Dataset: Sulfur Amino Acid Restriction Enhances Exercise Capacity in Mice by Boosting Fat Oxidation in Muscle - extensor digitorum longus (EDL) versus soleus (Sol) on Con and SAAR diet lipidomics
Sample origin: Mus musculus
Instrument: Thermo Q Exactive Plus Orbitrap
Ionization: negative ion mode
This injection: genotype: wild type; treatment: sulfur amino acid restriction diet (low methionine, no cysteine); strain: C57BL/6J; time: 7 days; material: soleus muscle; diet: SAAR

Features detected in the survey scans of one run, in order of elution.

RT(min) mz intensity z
6.31 693.334 4.3e5 -
6.31 698.327 3.9e5 -
6.31 603.338 3.6e5 -
6.31 429.250 3.6e5 -
6.31 593.319 3.4e5 -
6.31 645.312 2.6e5 -
6.31 461.277 2.6e5 -
6.31 935.471 2.5e5 -
6.31 525.212 2.1e5 -
6.34 702.320 1.1e6 1
6.34 561.292 8.6e5 -
6.34 637.308 8.6e5 -
6.34 567.302 7.1e5 -
6.34 711.344 6.4e5 -
6.34 415.234 4.8e5 -
6.34 548.280 3.5e5 -
6.34 359.208 3.5e5 -
6.34 575.271 3.3e5 -
6.34 581.317 3.1e5 -
6.34 765.392 3.0e5 -
6.34 677.375 3.0e5 -
6.34 859.417 2.5e5 -
6.34 285.134 2.3e5 -
6.34 675.361 2.2e5 -
6.34 703.356 2.1e5 -
6.36 286.145 6.4e5 -
6.36 698.369 6.1e5 -
6.36 507.281 5.0e5 -
6.36 603.301 4.2e5 -
6.36 249.113 4.1e5 -
6.36 385.224 3.9e5 -
6.36 479.251 3.9e5 -
6.36 617.317 3.1e5 -
6.36 654.300 2.6e5 -
6.36 772.364 2.3e5 -
6.36 518.270 1.9e5 -
6.36 353.161 1.8e5 -
6.38 647.365 8.9e5 -
6.38 457.245 5.0e5 -
6.38 341.161 4.7e5 -
6.38 479.214 4.7e5 -
6.38 845.438 4.7e5 -
6.38 707.350 3.2e5 -
6.38 649.308 3.1e5 -
6.38 705.407 2.7e5 -
6.38 621.350 2.7e5 -
6.38 403.270 2.6e5 -
6.38 532.285 2.5e5 -
6.41 496.204 9.7e5 -
6.41 771.402 9.3e5 1
6.41 487.256 9.2e5 1
6.41 227.129 8.7e5 -
6.41 523.276 6.9e5 -
6.41 427.234 6.7e5 -
6.41 357.229 6.7e5 -
6.41 545.297 4.8e5 -
6.41 619.334 4.7e5 -
6.41 597.313 4.2e5 -
6.41 677.340 4.0e5 -
6.41 585.310 3.5e5 -
6.41 760.361 3.5e5 -
6.41 509.260 3.1e5 -
6.41 771.362 2.5e5 -
6.41 527.286 2.4e5 -
6.41 807.375 2.2e5 -
6.41 512.236 2.1e5 -
6.41 751.413 2.0e5 -
6.43 511.276 9.0e5 1
6.43 323.150 6.9e5 -
6.43 659.307 6.6e5 1
6.43 383.172 6.3e5 -
6.43 686.325 5.4e5 1
6.43 733.343 5.1e5 -
6.43 529.224 4.9e5 -
6.43 265.108 4.2e5 -
6.43 503.287 3.6e5 -
6.43 661.344 3.6e5 -
6.43 735.344 3.3e5 -
6.43 547.253 3.0e5 -
6.43 809.380 2.1e5 -
6.43 350.206 1.9e5 -
6.45 554.246 1.0e6 1
6.45 237.113 3.8e5 -
6.45 691.356 3.6e5 -
6.45 665.375 2.8e5 -
6.45 427.174 2.4e5 -
6.45 349.166 2.2e5 -
6.45 501.234 1.9e5 -
6.48 437.240 1.0e6 -
6.48 583.254 5.9e5 -
6.48 351.182 5.1e5 -
6.48 419.230 3.9e5 -
6.48 687.361 3.0e5 -
6.48 631.334 2.7e5 -
6.48 717.348 1.9e5 -
6.50 549.257 1.1e6 -
6.50 473.240 9.4e5 1
6.50 917.460 7.6e5 1
6.50 517.266 7.2e5 -
6.50 355.213 6.8e5 -
